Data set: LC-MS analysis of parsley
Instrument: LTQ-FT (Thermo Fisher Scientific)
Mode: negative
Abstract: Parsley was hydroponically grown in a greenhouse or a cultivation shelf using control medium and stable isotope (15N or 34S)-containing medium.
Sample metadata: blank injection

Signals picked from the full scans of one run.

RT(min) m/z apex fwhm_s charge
72.95 460.618 4.5e3 14 -
72.95 425.181 3.5e3 21 -
72.95 503.176 2.9e3 20 -
72.95 503.211 2.6e3 22 -
72.99 614.745 2.4e4 32 -
72.99 517.720 2.1e4 35 -
72.99 750.211 2.0e4 35 -
72.99 677.028 1.6e4 32 -
72.99 747.095 1.6e4 32 -
72.99 552.725 1.4e4 15 -
72.99 563.839 1.3e4 37 -
72.99 847.077 1.2e4 35 -
72.99 613.696 1.1e4 32 -
72.99 839.171 1.1e4 37 -
72.99 789.602 1.0e4 16 -
72.99 615.797 8.5e3 35 -
72.99 480.494 8.4e3 35 -
72.99 298.080 7.1e3 14 -
72.99 564.724 6.9e3 32 -
72.99 517.348 6.8e3 37 -
72.99 751.779 6.7e3 32 -
72.99 520.216 6.2e3 37 -
72.99 325.137 6.2e3 23 -
72.99 448.262 5.9e3 27 -
72.99 263.207 5.1e3 9 -
72.99 747.871 4.6e3 32 -
72.99 251.244 3.7e3 37 -
73.02 1060.219 1.0e5 25 1
73.02 854.146 4.2e4 27 1
73.02 287.048 2.7e4 40 1
73.02 562.956 2.1e4 37 -
73.02 561.199 1.6e4 32 -
73.02 690.893 1.3e4 20 -
73.02 518.466 1.1e4 35 -
73.02 503.136 9.6e3 20 -
73.02 644.077 9.4e3 23 -
73.02 482.104 9.3e3 35 -
73.02 519.590 9.3e3 30 2
73.02 480.173 7.9e3 30 -
73.02 561.637 7.7e3 30 -
73.02 450.508 7.7e3 32 -
73.02 482.427 7.4e3 35 -
73.02 314.067 6.8e3 20 -
73.02 611.609 6.6e3 32 -
73.02 502.472 6.4e3 15 -
73.02 345.458 6.3e3 11 -
73.02 368.488 5.9e3 32 -
73.02 451.073 5.4e3 32 -
73.02 516.729 4.5e3 40 -
73.02 449.382 4.4e3 35 -
73.02 425.174 4.2e3 18 -
73.02 564.281 4.0e3 35 -
73.02 251.076 4.0e3 32 -
73.02 743.486 3.7e3 260 -
73.02 749.429 3.6e3 42 -
73.02 251.100 2.6e3 30 -
73.06 251.071 2.5e6 25 1
73.06 503.150 1.3e6 25 1
73.06 516.976 2.0e4 32 -
73.06 539.126 1.9e4 40 1
73.06 1124.129 1.7e4 30 -
73.06 560.325 1.6e4 32 -
73.06 1127.653 1.5e4 30 -
73.06 481.136 1.5e4 32 -
73.06 518.840 1.4e4 32 -
73.06 549.156 1.2e4 18 1
73.06 483.725 1.1e4 32 -
73.06 614.147 1.1e4 32 -
73.06 1348.941 1.1e4 32 -
73.06 1354.020 9.8e3 32 -
73.06 1058.224 9.7e3 18 1
73.06 520.718 9.6e3 30 -
73.06 845.086 8.9e3 32 -
73.06 966.133 8.6e3 32 -
73.06 397.001 7.6e3 32 -
73.06 481.781 7.4e3 32 -
73.06 1129.424 7.4e3 30 -
73.06 1118.883 7.2e3 30 -
73.06 506.158 6.3e3 20 -
73.06 960.970 5.7e3 35 -
73.06 520.970 4.8e3 30 -
73.06 394.815 4.5e3 25 -
73.06 481.566 3.2e3 37 -
73.10 297.077 2.6e4 27 -
73.10 843.106 2.4e4 37 -
73.10 964.837 2.2e4 35 -
73.10 962.256 2.1e4 35 -
73.10 612.651 2.1e4 32 -
73.10 519.215 2.1e4 35 -
73.10 614.157 1.9e4 20 -
73.10 1120.626 1.9e4 30 -
73.10 967.432 1.9e4 37 -
73.10 562.076 1.7e4 32 -
73.10 552.742 1.5e4 30 -
73.10 1122.375 1.5e4 30 -
73.10 673.226 1.4e4 32 -
73.10 675.756 1.4e4 32 -
73.10 1381.810 1.3e4 25 -
73.10 789.622 1.2e4 25 -
73.10 610.571 1.2e4 35 -
73.10 1125.888 1.1e4 30 -
73.10 846.081 1.1e4 37 -
73.10 483.075 1.1e4 32 -
73.10 674.488 1.0e4 30 -
73.10 552.734 9.1e3 35 -
73.10 479.853 9.0e3 37 -
73.10 1343.902 8.4e3 32 -
73.10 559.453 8.4e3 30 -
73.10 518.093 8.3e3 32 2
73.10 502.495 8.2e3 27 -
73.10 560.762 8.2e3 30 -
73.10 671.968 7.8e3 35 -
73.10 841.134 7.0e3 42 -
73.10 251.075 7.0e3 32 -
73.10 480.815 6.6e3 32 -
73.10 516.234 6.6e3 32 -
73.10 502.487 6.0e3 37 -
73.10 840.152 6.0e3 40 -
73.10 503.159 5.9e3 20 1
73.10 368.494 5.8e3 25 -
73.10 755.227 5.6e3 20 -
73.10 425.186 5.2e3 35 -
73.10 745.546 5.1e3 20 -
73.10 559.889 4.9e3 35 -
73.10 251.077 4.6e3 16 -
73.10 503.163 4.3e3 23 -
73.10 251.064 4.1e3 25 -
73.10 325.144 4.1e3 23 -
73.10 448.541 3.9e3 40 -
73.10 503.168 3.6e3 16 -
73.13 959.688 1.7e4 37 -
73.13 748.650 1.6e4 32 -
73.13 252.072 1.2e4 20 -
73.13 1105.460 1.1e4 32 -
73.13 921.223 8.1e3 25 -
73.13 562.516 6.2e3 32 -
73.13 394.820 5.8e3 7 -
73.13 425.192 5.7e3 30 -
73.13 325.147 5.0e3 27 -
73.13 517.969 3.5e3 19 -
73.13 435.242 3.3e3 161 -
73.13 254.079 2.8e3 13 -
73.17 603.075 6.3e3 30 -
73.17 450.226 4.0e3 37 -
73.17 368.501 3.9e3 14 -
73.17 1060.180 3.8e3 25 -
73.17 251.061 3.8e3 25 -
73.17 251.248 3.7e3 30 -
73.17 251.078 3.3e3 30 -
73.21 503.137 4.9e3 10 -
73.21 325.152 3.2e3 16 -
73.25 251.069 4.3e4 12 -
73.25 844.115 2.0e4 40 1
73.25 502.510 6.9e3 21 -
73.29 1138.436 5.7e3 17 1
73.29 708.228 4.7e3 55 -
73.33 614.171 8.3e3 15 -
73.33 690.941 7.4e3 15 -
73.33 1105.487 5.1e3 20 -
73.33 932.361 3.0e3 12 -
73.37 492.126 6.3e3 94 -
73.41 490.129 4.7e3 220 -
73.46 405.268 4.8e3 23 -
73.54 614.165 3.3e3 19 -
73.54 690.933 3.0e3 21 -
73.58 251.071 7.9e4 10 -
73.58 552.766 2.7e3 18 -
73.63 421.262 4.8e3 40 -
73.76 552.757 3.0e3 25 -
73.90 614.134 3.4e3 22 -
73.95 552.726 2.6e3 38 -
74.17 330.980 4.6e4 33 1
74.17 394.976 3.3e4 33 1
74.17 614.151 2.8e3 16 -
74.26 614.164 3.3e3 55 -
74.40 407.283 3.7e3 121 -
74.54 421.262 5.0e3 41 -
74.63 614.142 3.0e3 16 -
74.63 690.909 2.7e3 19 -
74.67 252.075 2.7e3 56 -
74.81 303.199 4.3e3 66 -
75.00 690.898 2.6e3 20 -
75.23 614.169 2.7e3 14 -
75.28 421.263 4.6e3 39 -
75.46 690.900 2.8e3 14 -
75.56 407.283 3.5e3 28 -
76.02 690.929 3.0e3 31 -
76.07 690.901 2.6e3 14 -
76.07 614.142 2.6e3 17 -
76.21 614.169 3.1e3 22 -
76.21 690.938 2.7e3 11 -
76.30 550.141 3.6e3 486 1
76.30 407.283 3.2e3 48 -
76.44 552.138 2.6e3 335 1
76.49 690.919 2.6e3 59 -
76.54 690.930 2.6e3 23 -
76.72 407.283 3.1e3 20 -
76.77 421.263 4.9e3 90 -
77.00 614.152 2.8e3 28 -
77.05 421.263 5.3e3 31 -
